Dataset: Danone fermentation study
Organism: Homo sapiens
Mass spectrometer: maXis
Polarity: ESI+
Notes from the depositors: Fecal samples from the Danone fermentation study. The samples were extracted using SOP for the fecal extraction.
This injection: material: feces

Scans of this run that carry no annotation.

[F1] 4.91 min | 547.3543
125.097; 18.0 | 173.090; 16.5 | 189.115; 15.3 | 227.127; 15.0 | 267.156; 15.3 | 337.106; 100.0 | 374.309; 23.3 | 530.358; 15.0 | 545.283; 28.4 | 545.347; 82.6

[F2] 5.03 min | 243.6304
93.062; 41.2 | 153.064; 41.2 | 174.040; 43.5 | 185.136; 48.2 | 204.090; 42.4 | 219.129; 40.0 | 223.113; 100.0 | 224.134; 67.1 | 231.098; 41.2 | 232.124; 89.4

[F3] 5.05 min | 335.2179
122.032; 45.2 | 150.030; 46.6 | 150.061; 100.0 | 151.067; 64.4 | 177.119; 60.3 | 222.115; 45.2 | 241.196; 52.1 | 263.208; 47.9 | 317.160; 47.9 | 333.213; 63.0

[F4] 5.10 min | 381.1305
131.090; 7.4 | 135.112; 8.2 | 155.070; 16.2 | 175.148; 7.8 | 277.165; 7.0 | 379.177; 7.4 | 379.217; 8.4 | 379.274; 7.2 | 379.322; 7.4 | 381.132; 100.0

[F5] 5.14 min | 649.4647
335.218; 80.8 | 336.223; 14.5 | 337.105; 53.2 | 337.235; 100.0 | 338.108; 11.2 | 338.239; 15.0

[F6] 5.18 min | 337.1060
335.143; 1.4 | 335.219; 32.2 | 337.105; 100.0

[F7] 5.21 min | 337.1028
150.063; 1.0 | 167.108; 1.0 | 309.125; 1.1 | 335.220; 24.8 | 337.105; 100.0

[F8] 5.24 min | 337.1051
321.272; 0.7 | 335.219; 11.6 | 337.105; 100.0

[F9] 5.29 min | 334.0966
105.034; 10.8 | 149.060; 100.0 | 150.063; 13.8 | 334.097; 20.0

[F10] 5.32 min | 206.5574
105.033; 100.0 | 124.089; 12.9 | 148.086; 10.3 | 149.091; 7.3 | 165.115; 29.9 | 166.103; 7.5 | 179.004; 12.5 | 195.054; 23.2 | 197.012; 14.8 | 198.020; 8.4

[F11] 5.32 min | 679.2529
337.103; 39.7 | 338.107; 8.2 | 365.136; 100.0 | 366.141; 25.0 | 367.144; 5.7 | 677.445; 4.4

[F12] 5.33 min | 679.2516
337.104; 45.1 | 338.108; 16.6 | 365.136; 100.0 | 366.140; 21.3

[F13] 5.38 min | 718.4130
243.025; 19.6 | 286.070; 72.4 | 292.302; 30.7 | 337.105; 42.7 | 337.234; 19.0 | 378.118; 100.0 | 379.114; 19.0 | 534.316; 18.2 | 626.363; 62.5 | 627.370; 41.9

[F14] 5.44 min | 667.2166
233.079; 6.3 | 337.104; 100.0 | 337.233; 11.1 | 338.108; 19.9 | 353.098; 9.0 | 664.336; 4.5 | 665.361; 4.8

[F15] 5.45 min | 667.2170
233.078; 13.0 | 337.104; 100.0 | 337.235; 12.3 | 338.109; 25.1 | 339.252; 31.6 | 340.252; 6.6 | 351.204; 6.6 | 353.099; 11.0 | 355.217; 10.7 | 373.228; 23.7

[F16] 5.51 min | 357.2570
121.056; 3.3 | 125.095; 5.3 | 163.074; 12.6 | 177.126; 3.4 | 319.213; 3.2 | 321.237; 7.0 | 340.276; 3.7 | 346.212; 4.4 | 355.285; 9.6 | 357.260; 100.0

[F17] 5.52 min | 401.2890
95.080; 3.2 | 145.053; 5.9 | 165.132; 3.4 | 213.164; 4.2 | 296.150; 3.8 | 383.329; 7.6 | 399.083; 3.6 | 399.252; 5.2 | 399.288; 7.4 | 401.287; 100.0

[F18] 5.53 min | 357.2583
119.087; 4.6 | 142.160; 5.1 | 163.071; 5.4 | 185.126; 5.6 | 293.220; 5.1 | 317.275; 5.1 | 321.250; 6.4 | 333.119; 5.1 | 355.287; 9.2 | 357.262; 100.0

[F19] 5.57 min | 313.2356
105.032; 4.9 | 125.096; 4.7 | 149.059; 100.0 | 150.063; 4.8 | 293.207; 7.9 | 294.213; 4.1 | 297.243; 4.6 | 313.234; 88.6

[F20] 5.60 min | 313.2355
105.033; 9.6 | 149.060; 100.0 | 293.211; 5.9 | 313.234; 98.2

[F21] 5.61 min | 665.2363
337.105; 78.7 | 338.108; 19.7 | 351.120; 100.0 | 352.125; 16.1 | 663.426; 4.1

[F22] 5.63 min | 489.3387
109.102; 2.7 | 125.096; 3.0 | 187.146; 3.5 | 267.132; 3.2 | 361.154; 2.6 | 419.168; 2.6 | 471.320; 3.1 | 487.292; 3.6 | 487.342; 5.4 | 489.341; 100.0

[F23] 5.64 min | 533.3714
105.032; 6.5 | 149.059; 49.2 | 193.080; 4.1 | 223.190; 4.0 | 307.115; 9.3 | 361.264; 4.4 | 513.350; 3.7 | 531.333; 18.3 | 531.361; 21.6 | 533.371; 100.0

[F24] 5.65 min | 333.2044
105.032; 7.6 | 149.060; 100.0 | 150.063; 8.0 | 151.063; 4.7 | 331.185; 9.4 | 333.202; 56.5

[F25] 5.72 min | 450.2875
88.038; 18.6 | 143.107; 15.0 | 239.235; 50.5 | 240.242; 16.7 | 280.267; 16.4 | 326.228; 19.7 | 326.271; 100.0 | 327.271; 26.1 | 341.285; 21.1 | 448.367; 16.7

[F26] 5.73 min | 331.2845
105.037; 4.3 | 149.036; 6.4 | 149.059; 100.0 | 150.060; 4.1 | 239.238; 13.6 | 313.273; 14.9

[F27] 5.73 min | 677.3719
163.076; 6.3 | 335.181; 5.8 | 335.222; 4.5 | 337.104; 62.1 | 338.110; 14.5 | 365.136; 100.0 | 366.137; 20.7 | 515.319; 17.1 | 516.307; 4.6 | 677.370; 97.8

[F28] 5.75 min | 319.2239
79.058; 7.3 | 150.063; 13.1 | 199.144; 5.3 | 201.145; 5.3 | 259.126; 5.3 | 260.158; 8.0 | 280.136; 5.3 | 297.149; 5.1 | 301.208; 11.2 | 319.225; 100.0

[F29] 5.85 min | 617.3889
126.026; 3.6 | 261.112; 5.6 | 277.090; 10.6 | 337.106; 3.9 | 365.137; 4.4 | 525.341; 14.2 | 573.348; 3.4 | 614.268; 4.7 | 614.397; 4.4 | 617.387; 100.0

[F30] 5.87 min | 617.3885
277.088; 26.6 | 317.214; 3.8 | 327.204; 7.6 | 337.101; 3.8 | 345.205; 14.5 | 346.212; 3.8 | 525.338; 8.2 | 615.275; 4.1 | 615.417; 5.4 | 617.388; 100.0

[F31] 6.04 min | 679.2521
337.105; 33.6 | 338.108; 8.0 | 365.136; 100.0 | 366.141; 20.3

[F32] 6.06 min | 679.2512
337.105; 37.7 | 338.107; 8.7 | 365.136; 100.0 | 366.139; 22.6

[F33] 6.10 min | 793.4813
89.059; 4.2 | 133.087; 9.2 | 177.112; 4.5 | 247.206; 5.2 | 407.202; 3.3 | 789.528; 3.6 | 790.469; 3.5 | 791.001; 51.3 | 791.497; 42.5 | 793.476; 100.0

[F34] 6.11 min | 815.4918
89.060; 6.6 | 133.086; 7.5 | 177.113; 5.6 | 247.204; 7.1 | 407.208; 4.2 | 451.231; 5.9 | 811.551; 4.0 | 813.012; 49.7 | 813.514; 45.1 | 815.489; 100.0

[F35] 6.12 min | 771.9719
89.060; 15.9 | 133.085; 12.9 | 177.112; 9.4 | 247.204; 6.6 | 291.234; 4.2 | 451.235; 4.3 | 768.988; 41.3 | 769.486; 51.9 | 769.997; 16.6 | 771.963; 100.0

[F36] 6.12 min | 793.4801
89.062; 6.3 | 133.087; 14.7 | 144.079; 4.6 | 177.109; 5.5 | 291.233; 5.4 | 407.206; 3.8 | 782.484; 4.2 | 790.998; 59.8 | 791.500; 46.1 | 793.478; 100.0

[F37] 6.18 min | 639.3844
89.061; 11.0 | 133.086; 9.7 | 177.113; 8.2 | 199.125; 4.3 | 628.391; 8.7 | 628.897; 7.5 | 636.374; 4.7 | 636.904; 41.3 | 637.408; 35.2 | 639.384; 100.0

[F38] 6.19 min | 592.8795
89.060; 42.1 | 133.085; 35.9 | 177.111; 21.8 | 247.205; 19.4 | 291.230; 17.3 | 581.882; 16.7 | 584.367; 33.2 | 584.874; 22.2 | 590.404; 22.7 | 592.880; 100.0

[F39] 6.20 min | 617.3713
89.058; 8.5 | 133.085; 9.2 | 177.112; 11.8 | 319.225; 37.8 | 320.229; 10.0 | 337.108; 12.5 | 543.310; 4.6 | 614.892; 29.9 | 615.395; 21.7 | 617.370; 100.0

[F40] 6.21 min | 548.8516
89.060; 55.2 | 133.087; 100.0 | 177.112; 39.4 | 291.231; 32.1 | 337.106; 47.6 | 477.271; 56.3 | 540.340; 41.5 | 540.849; 39.4 | 547.329; 94.8 | 548.851; 84.5

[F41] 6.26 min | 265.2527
95.085; 19.4 | 97.098; 13.3 | 121.099; 18.1 | 126.103; 10.8 | 135.118; 18.4 | 201.181; 11.4 | 207.210; 11.4 | 209.189; 10.8 | 247.244; 14.3 | 265.255; 100.0

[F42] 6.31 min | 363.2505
163.080; 4.5 | 199.798; 5.1 | 239.181; 6.8 | 241.212; 5.2 | 245.812; 4.0 | 321.118; 4.1 | 343.183; 4.4 | 348.258; 5.0 | 361.274; 7.8 | 363.251; 100.0

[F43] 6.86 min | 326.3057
82.071; 9.8 | 90.052; 12.3 | 139.050; 14.5 | 141.128; 12.9 | 183.081; 10.7 | 247.241; 15.5 | 278.245; 11.0 | 307.258; 19.2 | 309.276; 11.0 | 326.308; 100.0

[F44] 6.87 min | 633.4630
161.133; 2.7 | 262.124; 3.0 | 337.106; 7.6 | 410.126; 2.6 | 630.239; 22.6 | 630.412; 3.2 | 630.451; 3.2 | 631.234; 7.2 | 631.446; 6.8 | 633.456; 100.0

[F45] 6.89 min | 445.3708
165.091; 15.4 | 443.335; 100.0

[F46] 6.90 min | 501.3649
498.336; 6.3 | 499.376; 100.0

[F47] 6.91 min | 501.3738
147.128; 1.6 | 357.302; 1.6 | 484.354; 1.5 | 498.364; 3.2 | 499.297; 1.7 | 499.374; 35.5 | 501.377; 100.0

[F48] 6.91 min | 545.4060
118.058; 1.8 | 227.132; 2.4 | 337.103; 5.4 | 405.264; 2.2 | 461.257; 1.9 | 509.369; 2.0 | 525.383; 2.3 | 543.360; 3.3 | 543.391; 3.7 | 545.402; 100.0

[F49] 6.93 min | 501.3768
87.046; 1.6 | 125.059; 1.8 | 142.947; 1.8 | 166.092; 1.8 | 223.168; 1.8 | 298.165; 1.7 | 457.246; 2.0 | 499.378; 20.5 | 499.431; 2.1 | 501.376; 100.0

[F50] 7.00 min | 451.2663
125.098; 5.8 | 133.086; 7.4 | 177.165; 6.1 | 239.148; 8.6 | 334.325; 5.8 | 415.324; 5.6 | 431.306; 5.8 | 449.331; 13.7 | 449.404; 5.9 | 451.262; 100.0

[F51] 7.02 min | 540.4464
89.059; 48.6 | 133.085; 54.6 | 177.109; 35.8 | 327.204; 57.3 | 479.355; 24.3 | 523.368; 25.2 | 523.419; 64.7 | 524.433; 34.9 | 537.400; 25.2 | 540.452; 100.0

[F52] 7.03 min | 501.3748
129.054; 1.6 | 154.084; 1.4 | 223.170; 1.4 | 457.248; 1.4 | 465.364; 1.8 | 482.391; 2.0 | 483.381; 1.7 | 498.359; 2.7 | 499.376; 29.1 | 501.378; 100.0

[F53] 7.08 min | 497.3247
97.100; 22.1 | 98.983; 12.7 | 155.010; 100.0 | 173.023; 33.6 | 229.047; 85.4 | 230.048; 9.8 | 479.394; 17.2 | 495.259; 37.5 | 495.335; 13.8 | 497.328; 58.2

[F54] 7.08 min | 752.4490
130.053; 13.6 | 165.092; 10.6 | 177.033; 74.5 | 178.034; 10.5 | 288.060; 10.8 | 306.078; 33.2 | 324.087; 100.0 | 325.089; 14.5 | 337.110; 16.3 | 437.304; 10.6

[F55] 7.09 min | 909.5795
133.085; 5.9 | 450.219; 4.9 | 533.404; 6.8 | 545.368; 6.0 | 863.562; 5.8 | 905.541; 6.7 | 906.556; 5.0 | 906.600; 5.3 | 907.555; 5.8 | 909.576; 100.0

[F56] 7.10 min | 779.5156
326.177; 12.2 | 365.133; 14.1 | 370.211; 13.1 | 391.221; 11.0 | 449.306; 13.1 | 722.515; 19.8 | 776.447; 12.2 | 776.491; 16.7 | 777.454; 18.4 | 779.519; 100.0

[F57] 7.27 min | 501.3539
125.095; 5.7 | 142.950; 9.2 | 385.238; 4.9 | 481.326; 5.5 | 483.365; 4.8 | 498.237; 4.8 | 498.276; 11.5 | 499.289; 13.9 | 499.376; 100.0 | 501.360; 88.9

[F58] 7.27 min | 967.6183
87.045; 10.6 | 615.431; 7.0 | 616.426; 8.1 | 685.474; 5.9 | 791.753; 6.9 | 921.622; 15.4 | 963.659; 15.0 | 964.759; 6.7 | 965.663; 6.6 | 967.615; 100.0

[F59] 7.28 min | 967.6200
379.282; 7.0 | 502.365; 7.8 | 521.354; 7.6 | 921.622; 9.8 | 963.553; 7.0 | 963.664; 14.2 | 965.540; 10.4 | 965.598; 9.2 | 965.651; 13.7 | 967.621; 100.0

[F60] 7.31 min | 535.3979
119.042; 5.7 | 247.169; 6.3 | 281.186; 6.6 | 311.161; 6.0 | 311.220; 26.9 | 497.262; 6.8 | 532.344; 6.7 | 533.346; 23.0 | 533.380; 43.3 | 535.401; 100.0

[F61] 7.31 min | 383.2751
87.052; 7.0 | 99.077; 7.3 | 145.092; 10.2 | 187.144; 9.4 | 213.155; 9.1 | 243.203; 12.9 | 277.216; 8.3 | 342.161; 8.9 | 381.272; 19.1 | 383.280; 100.0

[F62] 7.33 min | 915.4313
259.033; 5.6 | 315.099; 7.3 | 321.928; 7.8 | 545.250; 7.8 | 565.963; 6.6 | 601.310; 100.0 | 602.314; 30.2 | 603.320; 8.7 | 677.965; 4.9 | 789.991; 7.4

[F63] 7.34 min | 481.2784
115.930; 7.2 | 119.089; 7.4 | 133.848; 7.7 | 137.130; 8.3 | 207.113; 8.3 | 261.157; 8.9 | 461.356; 8.7 | 479.364; 8.7 | 479.408; 7.4 | 481.272; 100.0

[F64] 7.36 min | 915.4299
247.934; 4.6 | 259.033; 5.8 | 315.099; 11.3 | 471.179; 4.5 | 546.262; 4.6 | 601.310; 100.0 | 602.315; 34.2 | 603.318; 7.2 | 677.974; 10.6 | 789.996; 8.0

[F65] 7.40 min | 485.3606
77.886; 1.5 | 95.087; 2.7 | 118.096; 1.7 | 161.136; 1.4 | 179.142; 1.9 | 225.163; 2.3 | 265.158; 1.5 | 443.335; 1.5 | 483.381; 33.3 | 485.359; 100.0

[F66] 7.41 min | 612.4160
117.080; 7.1 | 186.123; 9.1 | 244.168; 7.6 | 255.123; 6.1 | 337.106; 8.1 | 389.803; 6.8 | 517.326; 7.3 | 609.328; 6.0 | 609.381; 7.0 | 612.415; 100.0

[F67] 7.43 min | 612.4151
186.126; 9.8 | 215.148; 9.0 | 273.178; 10.1 | 290.152; 8.1 | 389.247; 7.3 | 491.243; 8.5 | 609.460; 10.9 | 609.920; 9.2 | 610.437; 13.8 | 612.413; 100.0

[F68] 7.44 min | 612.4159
117.090; 8.8 | 175.132; 5.5 | 186.126; 13.2 | 278.218; 5.8 | 463.547; 6.2 | 608.873; 6.1 | 609.376; 8.6 | 609.418; 6.6 | 610.388; 6.7 | 612.417; 100.0

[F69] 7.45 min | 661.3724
337.104; 100.0 | 338.114; 23.9 | 347.256; 30.6 | 348.262; 6.7 | 366.147; 8.8 | 446.324; 6.4 | 643.454; 15.7 | 657.469; 6.6 | 659.371; 6.6 | 659.471; 17.7

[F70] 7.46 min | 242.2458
83.083; 18.2 | 98.101; 26.5 | 141.991; 13.8 | 142.950; 27.1 | 149.102; 16.0 | 163.150; 14.9 | 171.117; 11.6 | 183.135; 17.1 | 197.196; 14.9 | 242.246; 100.0

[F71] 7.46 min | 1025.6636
87.043; 14.0 | 166.121; 3.8 | 938.601; 4.0 | 979.644; 10.2 | 980.659; 6.0 | 1003.147; 3.7 | 1021.709; 11.2 | 1021.759; 3.9 | 1022.769; 5.7 | 1025.657; 100.0

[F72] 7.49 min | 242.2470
85.101; 15.7 | 125.125; 5.5 | 133.100; 4.2 | 160.917; 5.7 | 195.120; 3.8 | 210.234; 6.0 | 211.955; 5.9 | 218.134; 5.4 | 225.189; 4.2 | 242.250; 100.0

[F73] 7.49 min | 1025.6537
116.065; 4.8 | 494.392; 4.3 | 536.425; 4.2 | 551.320; 10.1 | 979.658; 4.5 | 1021.585; 4.3 | 1021.712; 9.1 | 1022.724; 5.7 | 1023.688; 4.3 | 1025.664; 100.0

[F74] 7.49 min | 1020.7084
87.043; 100.0 | 117.087; 21.4 | 204.131; 24.7 | 551.311; 27.9 | 571.059; 23.4 | 977.963; 22.7 | 979.658; 39.6 | 980.653; 35.7 | 1017.642; 77.3 | 1020.714; 70.1

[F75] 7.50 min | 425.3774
119.087; 17.7 | 121.100; 25.6 | 147.112; 17.7 | 161.131; 15.8 | 189.163; 27.4 | 191.175; 16.0 | 205.195; 29.3 | 207.172; 15.4 | 423.369; 15.8 | 425.381; 100.0

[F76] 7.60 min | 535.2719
405.207; 4.4 | 420.233; 5.0 | 434.247; 8.0 | 435.252; 11.6 | 436.254; 4.9 | 447.219; 17.2 | 493.320; 4.5 | 507.276; 9.0 | 533.362; 7.4 | 535.270; 100.0

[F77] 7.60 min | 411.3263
95.084; 7.1 | 109.102; 8.6 | 173.095; 41.3 | 174.098; 7.8 | 175.112; 26.3 | 191.108; 46.5 | 192.110; 7.5 | 393.319; 18.3 | 394.320; 12.8 | 411.329; 100.0

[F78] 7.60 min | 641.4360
117.085; 12.1 | 121.101; 7.7 | 215.147; 7.6 | 244.160; 6.4 | 311.302; 4.5 | 325.205; 6.3 | 638.961; 15.8 | 639.171; 5.5 | 639.443; 5.8 | 641.437; 100.0

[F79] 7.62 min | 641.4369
95.016; 4.0 | 117.093; 5.4 | 175.131; 4.3 | 233.175; 6.2 | 429.301; 4.1 | 457.386; 4.0 | 576.177; 4.0 | 631.436; 4.0 | 639.457; 12.7 | 641.438; 100.0

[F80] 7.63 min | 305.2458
89.024; 26.8 | 91.061; 13.4 | 139.027; 16.3 | 139.075; 8.9 | 145.082; 14.7 | 185.119; 10.2 | 191.082; 8.6 | 259.167; 7.3 | 264.851; 11.8 | 305.248; 100.0

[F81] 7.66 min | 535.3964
283.186; 18.7 | 284.190; 7.9 | 311.225; 5.7 | 313.239; 6.3 | 335.227; 6.7 | 393.203; 10.3 | 532.369; 4.8 | 532.407; 4.3 | 533.370; 32.9 | 535.400; 100.0

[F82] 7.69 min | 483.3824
85.103; 5.1 | 121.098; 3.2 | 165.101; 3.7 | 227.101; 4.0 | 227.976; 3.3 | 467.211; 3.6 | 480.552; 7.3 | 481.313; 9.3 | 481.365; 60.8 | 483.377; 100.0

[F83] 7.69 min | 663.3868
337.105; 100.0 | 338.108; 20.5 | 339.106; 6.3 | 349.271; 17.3 | 350.273; 5.7 | 663.388; 12.7

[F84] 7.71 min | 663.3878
280.083; 7.4 | 323.101; 7.6 | 337.105; 100.0 | 338.109; 41.6 | 349.272; 26.3 | 401.290; 11.3 | 644.454; 7.8 | 645.469; 7.7 | 661.465; 28.1 | 663.392; 45.9

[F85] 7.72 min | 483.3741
178.098; 4.4 | 190.112; 3.9 | 227.129; 4.7 | 239.100; 3.9 | 239.137; 4.2 | 405.082; 4.1 | 437.102; 4.0 | 480.344; 6.1 | 481.365; 69.6 | 483.377; 100.0

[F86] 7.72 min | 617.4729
117.093; 17.7 | 319.221; 15.8 | 320.232; 19.0 | 321.238; 30.5 | 357.266; 33.8 | 599.446; 25.7 | 614.388; 23.5 | 615.338; 18.3 | 615.431; 83.0 | 617.476; 100.0

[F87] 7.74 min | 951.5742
85.101; 3.1 | 269.215; 2.5 | 327.226; 2.9 | 393.298; 2.9 | 417.190; 2.9 | 475.368; 2.5 | 577.389; 4.1 | 947.654; 3.3 | 949.552; 3.2 | 951.578; 100.0

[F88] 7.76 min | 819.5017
123.094; 3.3 | 124.988; 3.6 | 184.065; 3.2 | 337.104; 4.8 | 357.263; 3.8 | 445.320; 3.4 | 505.359; 4.4 | 815.545; 3.8 | 817.529; 4.1 | 819.496; 100.0

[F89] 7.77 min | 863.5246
120.025; 3.3 | 177.117; 2.9 | 371.162; 3.5 | 401.290; 5.4 | 409.231; 2.8 | 443.182; 3.5 | 533.367; 5.2 | 551.317; 3.8 | 597.864; 3.4 | 863.527; 100.0

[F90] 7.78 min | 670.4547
117.085; 11.5 | 215.143; 9.6 | 360.752; 7.0 | 667.419; 7.2 | 667.444; 7.0 | 667.513; 28.7 | 667.973; 24.6 | 668.460; 8.9 | 668.507; 14.7 | 670.459; 100.0

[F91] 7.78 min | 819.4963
279.203; 3.1 | 305.863; 3.4 | 345.369; 3.1 | 423.349; 7.0 | 816.539; 3.2 | 816.594; 4.5 | 817.468; 3.3 | 817.509; 3.6 | 817.546; 4.1 | 819.497; 100.0

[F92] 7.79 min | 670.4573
117.091; 7.5 | 175.131; 5.6 | 215.146; 7.5 | 244.165; 4.5 | 273.182; 5.7 | 325.198; 3.4 | 667.504; 10.6 | 667.978; 13.1 | 668.475; 13.2 | 670.459; 100.0

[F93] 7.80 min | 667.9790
117.091; 36.4 | 175.132; 15.3 | 215.147; 13.4 | 302.211; 14.4 | 357.259; 15.9 | 401.296; 12.5 | 659.467; 17.1 | 665.436; 100.0 | 666.443; 27.6 | 667.986; 22.2

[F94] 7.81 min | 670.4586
175.132; 4.6 | 215.145; 8.9 | 244.169; 4.8 | 273.192; 3.6 | 389.257; 4.5 | 667.453; 10.7 | 667.510; 7.5 | 667.983; 10.0 | 668.487; 11.2 | 670.455; 100.0

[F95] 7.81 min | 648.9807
99.082; 4.7 | 117.091; 17.1 | 175.131; 17.7 | 337.106; 100.0 | 338.109; 11.6 | 647.433; 6.4

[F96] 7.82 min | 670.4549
81.033; 6.6 | 117.090; 4.3 | 302.706; 4.0 | 331.222; 5.0 | 447.301; 4.4 | 667.423; 5.0 | 667.509; 8.3 | 667.980; 12.2 | 668.484; 9.8 | 670.456; 100.0

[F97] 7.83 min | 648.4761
117.091; 12.7 | 175.132; 6.7 | 337.105; 100.0 | 338.108; 15.0

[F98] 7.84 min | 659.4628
81.032; 23.3 | 99.081; 13.4 | 117.090; 100.0 | 175.133; 51.0 | 186.125; 43.3 | 215.145; 40.7 | 291.220; 23.8 | 302.203; 20.3 | 563.370; 13.9 | 643.464; 19.8

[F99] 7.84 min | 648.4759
117.090; 13.5 | 175.133; 17.5 | 233.175; 16.8 | 337.104; 100.0 | 338.105; 11.2

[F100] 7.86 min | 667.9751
81.033; 21.6 | 117.091; 34.4 | 175.122; 14.6 | 186.124; 26.8 | 244.170; 14.9 | 270.720; 16.5 | 311.292; 17.7 | 665.376; 18.9 | 665.438; 100.0 | 666.437; 45.4

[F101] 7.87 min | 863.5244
245.034; 2.2 | 357.258; 2.5 | 401.290; 3.0 | 406.334; 2.0 | 445.307; 2.2 | 547.265; 4.3 | 797.495; 2.1 | 860.594; 2.4 | 861.574; 4.7 | 863.523; 100.0

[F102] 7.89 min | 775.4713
165.094; 4.0 | 177.111; 3.9 | 193.151; 4.7 | 201.173; 3.7 | 459.207; 5.6 | 480.313; 3.6 | 628.516; 3.4 | 771.445; 3.7 | 773.574; 3.8 | 775.468; 100.0

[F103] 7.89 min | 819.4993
197.879; 2.6 | 357.263; 2.6 | 365.139; 6.1 | 401.282; 3.4 | 415.198; 4.5 | 438.808; 3.9 | 503.240; 2.8 | 504.376; 3.1 | 817.505; 2.9 | 819.496; 100.0

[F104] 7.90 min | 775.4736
89.059; 3.8 | 125.001; 2.7 | 337.099; 6.7 | 421.278; 2.8 | 461.326; 2.8 | 773.286; 3.2 | 773.386; 3.4 | 773.432; 4.4 | 773.518; 3.3 | 775.473; 100.0

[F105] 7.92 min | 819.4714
87.044; 100.0 | 275.101; 73.6 | 313.237; 64.9 | 365.130; 78.9 | 401.292; 73.6 | 402.297; 82.5 | 459.205; 87.7 | 502.783; 63.1 | 816.561; 70.1 | 817.500; 77.2

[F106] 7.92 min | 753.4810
260.212; 7.4 | 323.089; 12.1 | 337.100; 14.4 | 357.265; 17.7 | 393.209; 7.4 | 401.287; 15.8 | 402.292; 9.1 | 445.307; 9.5 | 749.514; 7.6 | 753.489; 100.0

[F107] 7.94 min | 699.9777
117.091; 17.2 | 244.167; 19.5 | 337.105; 27.6 | 365.143; 14.8 | 687.488; 25.2 | 688.486; 13.8 | 697.000; 34.3 | 697.423; 13.5 | 697.504; 26.9 | 699.982; 100.0

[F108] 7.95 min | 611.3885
267.158; 9.9 | 297.840; 11.9 | 335.231; 10.2 | 425.344; 11.2 | 433.653; 11.9 | 608.879; 12.7 | 609.351; 17.7 | 609.398; 20.9 | 609.502; 11.7 | 611.390; 100.0

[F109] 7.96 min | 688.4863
117.094; 100.0 | 175.108; 30.7 | 175.134; 70.2 | 182.084; 36.0 | 213.065; 33.3 | 215.153; 43.0 | 244.161; 30.7 | 359.220; 29.8 | 603.405; 32.4 | 686.439; 36.8

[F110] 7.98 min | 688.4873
117.090; 100.0 | 175.134; 28.9 | 176.138; 18.0 | 186.125; 26.3 | 215.149; 12.9 | 233.177; 17.5 | 244.168; 28.1 | 246.932; 15.5 | 273.177; 12.1 | 685.493; 14.4

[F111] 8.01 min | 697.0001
117.093; 87.0 | 175.132; 55.3 | 186.124; 46.6 | 233.180; 70.8 | 293.211; 31.7 | 505.332; 89.4 | 563.371; 29.8 | 611.382; 28.6 | 688.977; 32.3 | 697.004; 100.0

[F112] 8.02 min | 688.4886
81.031; 17.0 | 117.091; 100.0 | 175.133; 52.6 | 182.981; 16.2 | 186.127; 23.0 | 215.147; 33.4 | 233.174; 37.5 | 244.169; 26.1 | 273.188; 28.1 | 447.318; 16.5

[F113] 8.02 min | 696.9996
117.093; 100.0 | 175.135; 55.8 | 186.133; 41.2 | 215.147; 97.0 | 311.295; 27.9 | 337.113; 26.7 | 389.266; 36.4 | 688.481; 64.3 | 689.512; 27.3 | 697.003; 83.0

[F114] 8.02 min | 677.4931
117.090; 30.2 | 137.105; 7.0 | 146.113; 6.6 | 175.133; 11.0 | 204.152; 6.6 | 233.177; 6.9 | 337.104; 42.4 | 338.108; 10.4 | 365.135; 100.0 | 366.139; 24.5

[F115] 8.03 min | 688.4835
81.030; 30.3 | 99.080; 54.9 | 117.090; 100.0 | 157.106; 31.1 | 175.131; 61.4 | 186.122; 43.6 | 215.144; 59.8 | 233.178; 43.6 | 244.164; 37.9 | 273.190; 36.3

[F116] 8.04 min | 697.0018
117.090; 59.9 | 175.134; 85.1 | 273.190; 53.6 | 302.212; 48.0 | 415.309; 41.7 | 505.330; 50.4 | 621.412; 41.7 | 686.001; 40.9 | 688.989; 48.0 | 697.000; 100.0

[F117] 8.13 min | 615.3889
87.045; 31.3 | 117.090; 20.8 | 137.103; 14.9 | 283.257; 15.2 | 600.439; 20.1 | 611.392; 16.5 | 613.354; 18.8 | 613.385; 19.5 | 613.448; 33.0 | 615.386; 100.0

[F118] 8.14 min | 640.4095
87.044; 40.4 | 145.085; 5.5 | 200.125; 9.4 | 229.146; 13.7 | 287.186; 5.8 | 325.201; 6.3 | 475.280; 5.0 | 637.931; 20.4 | 638.429; 19.5 | 640.411; 100.0
